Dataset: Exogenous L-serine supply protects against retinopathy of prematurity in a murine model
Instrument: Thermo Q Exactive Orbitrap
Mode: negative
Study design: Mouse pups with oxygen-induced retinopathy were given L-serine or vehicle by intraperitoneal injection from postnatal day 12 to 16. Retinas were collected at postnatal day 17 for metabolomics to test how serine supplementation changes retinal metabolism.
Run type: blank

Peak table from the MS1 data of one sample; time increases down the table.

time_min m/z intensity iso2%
9.29 117.019 1.1e4 -
9.31 107.015 6.9e3 -
9.40 293.890 1.9e4 -
9.40 95.975 1.7e4 -
9.43 321.100 7.7e3 -
9.45 94.962 3.7e4 -
9.45 172.915 2.0e4 -
9.45 207.829 1.5e4 -
9.45 154.911 1.0e4 -
9.45 227.035 7.6e3 -
9.47 313.174 7.1e3 -
9.47 358.879 6.8e3 -
9.49 72.992 8.6e3 -
9.49 327.190 7.2e3 -
9.52 106.060 1.8e4 -
9.52 172.997 1.8e4 -
9.52 161.045 1.4e4 -
9.52 119.039 1.3e4 -
9.52 154.981 1.1e4 -
9.54 175.061 2.3e4 -
9.54 76.981 1.0e4 -
9.54 173.046 8.8e3 -
9.54 242.104 6.5e3 -
9.56 176.928 1.9e4 -
9.59 181.013 1.5e4 -
9.61 216.921 1.1e4 -
9.61 183.010 7.1e3 -
9.63 179.055 3.5e4 -
9.66 106.020 2.0e4 -
9.66 201.077 1.2e4 -
9.66 173.046 9.9e3 -
9.66 169.051 6.9e3 -
9.68 94.963 3.7e4 -
9.68 175.061 2.7e4 -
9.68 189.077 2.2e4 -
9.68 172.916 2.1e4 -
9.68 173.082 1.7e4 -
9.68 117.019 1.1e4 -
9.68 107.015 7.3e3 -
9.68 187.072 7.1e3 -
9.68 170.046 6.7e3 -
9.68 180.076 6.3e3 -
9.70 108.019 2.4e4 -
9.70 76.957 9.4e3 -
9.70 115.029 7.3e3 -
9.70 107.055 6.7e3 -
9.72 149.046 1.9e4 -
9.75 164.979 3.4e4 -
9.75 165.055 2.5e4 -
9.75 121.003 1.4e4 -
9.75 84.463 7.0e3 -
9.75 88.467 6.6e3 -
9.75 69.008 6.5e3 -
9.77 187.000 1.2e4 -
9.77 187.061 1.1e4 -
9.77 262.917 7.9e3 -
9.80 181.013 3.7e4 -
9.80 148.061 3.5e4 -
9.80 139.983 1.8e4 -
9.80 161.046 1.4e4 -
9.80 137.023 9.1e3 -
9.80 331.071 8.7e3 -
9.80 79.029 8.1e3 -
9.80 94.029 7.1e3 -
9.80 154.061 7.0e3 -
9.80 221.804 6.7e3 -
9.82 116.070 1.3e4 -
9.82 84.463 7.8e3 -
9.82 150.937 6.6e3 -
9.86 95.984 6.6e3 -
9.89 354.031 1.3e4 -
9.89 218.021 8.2e3 -
9.91 202.047 2.2e4 -
9.91 199.061 6.4e3 -
9.93 148.972 9.7e3 -
9.95 165.039 4.4e4 -
9.95 198.990 1.8e4 -
9.95 117.019 7.5e3 -
9.98 122.035 2.9e4 -
9.98 190.093 2.0e4 -
9.98 115.039 9.8e3 -
9.98 187.061 9.6e3 -
10.00 221.030 3.5e4 -
10.00 256.960 3.5e4 -
10.00 175.061 1.7e4 -
10.00 189.077 1.5e4 -
10.00 313.174 7.5e3 -
10.00 95.984 7.2e3 -
10.00 78.365 7.1e3 -
10.02 154.981 1.0e4 -
10.05 94.996 3.6e4 -
10.05 149.046 1.4e4 -
10.05 312.898 9.4e3 -
10.05 206.836 8.6e3 -
10.07 173.044 1.1e4 -
10.07 136.862 6.9e3 -
10.07 314.872 6.5e3 -
10.09 172.916 2.1e4 -
10.12 154.912 9.3e3 -
10.14 84.464 7.3e3 -
10.16 119.039 1.4e4 -
10.16 76.981 1.1e4 -
10.16 187.061 8.0e3 -
10.18 94.996 3.8e4 -
10.18 234.920 3.0e4 -
10.18 346.055 2.1e4 -
10.18 176.928 1.8e4 -
10.18 254.906 1.5e4 -
10.18 136.935 1.3e4 -
10.18 106.059 1.0e4 -
10.21 238.900 8.7e3 -
10.21 276.931 6.7e3 -
10.21 257.960 6.4e3 -
10.23 172.997 1.9e4 -
10.23 178.962 6.8e3 -
10.25 77.968 4.1e4 -
10.25 147.028 2.3e4 -
10.25 294.887 1.3e4 -
10.25 157.988 8.0e3 -
10.25 183.010 7.3e3 -
10.28 313.930 1.7e4 -
10.30 176.928 2.1e4 -
10.30 191.055 1.7e4 -
10.32 120.019 3.4e4 -
10.34 114.900 1.0e4 -
10.34 196.935 9.9e3 -
10.34 226.949 8.9e3 -
10.37 118.993 1.2e4 -
10.37 156.950 1.1e4 -
10.37 144.974 6.9e3 -
10.39 94.996 3.7e4 -
10.39 197.993 2.6e4 -
10.39 189.077 9.8e3 -
10.39 197.996 8.5e3 -
10.42 181.013 2.3e4 -
10.42 149.046 1.2e4 -
10.42 175.023 1.1e4 -
10.42 173.082 9.8e3 -
10.44 233.923 4.4e4 -
10.44 94.962 3.8e4 -
10.44 203.868 1.5e4 -
10.46 172.915 2.2e4 -
10.46 198.864 2.0e4 -
10.46 250.905 1.4e4 -
10.46 76.956 1.1e4 -
10.46 136.862 8.2e3 -
10.46 84.463 6.5e3 -
10.49 195.938 1.2e4 -
10.49 383.114 1.0e4 -
10.49 159.028 8.6e3 -
10.49 337.183 7.3e3 -
10.51 162.959 2.4e4 -
10.51 192.902 1.3e4 -
10.51 78.365 6.7e3 -
10.51 150.946 6.7e3 -
10.53 178.982 3.4e4 -
10.53 205.866 1.5e4 -
10.53 106.020 6.7e3 -
10.56 130.050 1.1e4 -
10.56 196.053 1.0e4 -
10.56 222.914 9.4e3 -
10.58 235.952 2.1e4 -
10.58 187.865 1.1e4 -
10.60 194.996 1.8e4 -
10.63 175.060 9.6e3 -
10.67 82.953 1.9e4 -
10.67 311.901 1.5e4 -
10.67 304.927 1.2e4 -
10.67 154.912 1.0e4 -
10.67 76.957 9.1e3 -
10.67 294.764 8.4e3 -
10.70 205.831 4.4e4 -
10.70 177.039 1.6e4 -
10.70 316.877 1.0e4 -
10.70 332.883 8.8e3 -
10.70 160.948 8.0e3 -
10.70 286.911 7.6e3 -
10.72 218.975 1.3e4 -
10.72 334.937 1.3e4 -
10.72 306.076 8.0e3 -
10.72 232.895 7.3e3 -
10.74 131.035 4.3e4 -
10.74 118.992 1.3e4 -
10.74 182.996 1.1e4 -
10.74 154.911 1.1e4 -
10.74 256.913 6.8e3 -
10.74 187.061 6.6e3 -
10.77 94.962 3.5e4 -
10.77 161.044 3.0e4 -
10.77 136.935 1.5e4 -
10.77 114.055 1.5e4 -
10.79 210.913 3.1e4 -
10.79 218.975 1.4e4 -
10.81 267.071 4.2e4 -
10.83 204.912 3.1e4 -
10.83 205.070 2.6e4 -
10.83 172.998 1.9e4 -
10.83 111.970 1.5e4 -
10.83 154.981 1.1e4 -
10.83 168.947 8.4e3 -
